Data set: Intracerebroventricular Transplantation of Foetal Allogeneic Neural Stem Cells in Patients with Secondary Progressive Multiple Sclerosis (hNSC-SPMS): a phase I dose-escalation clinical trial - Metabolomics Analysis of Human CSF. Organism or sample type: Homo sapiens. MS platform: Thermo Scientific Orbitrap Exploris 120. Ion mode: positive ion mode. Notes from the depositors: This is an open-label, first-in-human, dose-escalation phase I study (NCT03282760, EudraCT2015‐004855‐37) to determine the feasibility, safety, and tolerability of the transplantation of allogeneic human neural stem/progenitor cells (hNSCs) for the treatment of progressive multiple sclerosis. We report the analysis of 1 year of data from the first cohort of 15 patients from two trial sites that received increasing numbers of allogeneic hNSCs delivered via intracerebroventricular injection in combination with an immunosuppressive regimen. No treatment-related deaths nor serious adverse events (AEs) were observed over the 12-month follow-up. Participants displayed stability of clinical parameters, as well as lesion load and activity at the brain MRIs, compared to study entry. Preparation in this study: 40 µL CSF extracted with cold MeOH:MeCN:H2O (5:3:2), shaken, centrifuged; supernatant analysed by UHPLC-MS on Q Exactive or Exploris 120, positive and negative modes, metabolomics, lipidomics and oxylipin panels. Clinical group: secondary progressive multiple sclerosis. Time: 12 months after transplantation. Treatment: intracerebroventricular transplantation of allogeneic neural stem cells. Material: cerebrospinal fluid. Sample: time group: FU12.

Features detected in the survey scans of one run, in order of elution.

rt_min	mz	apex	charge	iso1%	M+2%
2.97	113.0711	5.5e5	-	-	-
2.97	124.0871	4.6e5	-	-	-
2.97	614.1431	4.1e5	1	47	29
2.97	83.0605	4.1e5	-	-	-
2.97	540.8897	2.1e5	-	-	-
2.97	597.1169	1.1e5	1	43	-
2.97	589.4290	1.1e5	1	48	-
2.97	101.0711	1.0e5	-	-	-
2.97	584.4738	8.9e4	1	36	-
2.97	676.8647	6.1e4	-	-	-
2.97	125.0711	6.0e4	-	-	-
2.97	165.1135	5.7e4	-	-	-
2.97	692.8351	5.6e4	-	-	-
2.97	82.0526	4.3e4	-	-	-
2.97	99.0555	4.5e5	-	-	-
2.97	87.0918	1.5e5	-	-	-
2.97	687.1667	1.2e5	1	62	41
2.97	271.2268	5.2e4	-	-	-
2.98	489.1067	4.6e4	-	-	-
2.98	247.1666	3.0e5	-	-	-
2.98	777.1548	6.3e4	1	48	-
2.98	406.9527	4.5e4	-	-	-
2.98	432.9182	4.3e4	-	-	-
2.99	429.0888	5.8e5	1	26	13
2.99	545.4028	2.0e5	1	34	-
2.99	174.1277	1.6e5	-	-	-
2.99	540.4476	1.5e5	1	36	-
2.99	357.0493	9.6e4	-	-	-
2.99	110.5217	4.5e4	-	-	-
2.99	597.2018	4.2e4	-	-	-
2.99	447.0995	3.0e5	1	39	24
2.99	725.1228	2.5e5	1	64	53
2.99	731.1311	1.5e5	1	57	32
2.99	685.1875	1.2e5	1	63	41
2.99	792.2279	7.6e4	1	68	62
2.99	628.1201	6.5e4	1	60	-
3.00	797.1831	2.0e5	1	63	43
3.00	775.1566	1.5e5	1	63	-
3.00	732.2250	1.3e5	1	43	29
3.00	627.1196	9.2e4	-	-	-
3.00	744.8528	6.8e4	-	-	-
3.00	147.9774	6.0e4	-	-	-
3.00	593.1584	4.9e4	-	-	-
3.00	501.3765	4.5e5	1	24	-
3.00	256.2635	2.0e5	1	23	-
3.00	496.4211	1.8e5	1	26	-
3.01	294.9390	5.7e5	-	-	-
3.01	147.9837	3.8e5	-	-	-
3.01	270.9777	1.4e5	-	-	-
3.01	556.8603	6.0e4	-	-	-
3.01	499.9050	5.9e4	1	31	-
3.01	75.0998	4.9e4	-	-	-
3.01	559.2737	4.4e4	-	-	-
3.01	472.9021	1.8e5	-	-	-
3.01	608.8772	1.8e5	-	-	-
3.01	635.1487	9.7e4	-	-	-
3.01	141.1023	6.7e4	-	-	-
3.01	573.1475	5.2e4	-	-	-
3.02	619.0986	3.7e5	1	45	25
3.02	452.3949	1.5e5	1	25	-
3.02	838.8389	1.0e5	-	-	-
3.02	154.9902	8.9e4	-	-	-
3.02	696.0969	5.3e4	-	-	-
3.02	408.3684	2.4e5	1	20	-
3.02	391.3420	5.4e4	-	-	-
3.02	245.2263	4.4e4	-	-	-
3.03	695.0968	8.8e4	-	-	-
3.03	369.2976	6.4e5	1	21	-
3.03	83.0605	3.4e5	-	-	-
3.03	124.0871	3.4e5	-	-	-
3.03	87.0918	2.1e5	-	-	-
3.03	455.3345	1.7e5	1	26	-
3.03	364.3422	1.0e5	-	-	-
3.03	842.1561	9.6e4	-	-	-
3.03	282.2792	8.8e4	-	-	-
3.03	690.1415	4.8e4	1	37	-
3.03	796.6221	4.2e4	-	-	-
3.04	633.4552	8.2e4	-	-	-
3.05	114.0735	6.7e5	1	4	3
3.05	523.0977	6.4e5	1	38	22
3.05	725.0994	3.7e5	1	61	37
3.05	579.1061	1.6e5	1	44	31
3.05	613.1481	1.5e5	-	-	-
3.05	639.1016	1.5e5	1	61	34
3.05	563.0749	1.0e5	-	-	-
3.05	618.1536	1.0e5	1	63	35
3.05	546.1138	8.5e4	1	37	-
3.05	567.0613	7.3e4	-	-	-
3.05	507.0662	6.3e4	1	42	-
3.05	564.0744	6.0e4	1	47	-
3.05	375.0634	5.2e4	-	-	-
3.05	793.0869	5.2e4	-	-	-
3.05	711.1282	2.7e5	1	54	45
3.05	475.0036	1.1e5	-	-	-
3.05	861.0740	9.5e4	1	70	55
3.05	573.1473	9.1e4	1	44	25
3.06	799.1625	6.1e5	1	63	48
3.06	745.1545	2.0e5	1	66	55
3.06	845.1133	1.7e5	1	78	56
3.06	840.1579	1.5e5	1	73	-
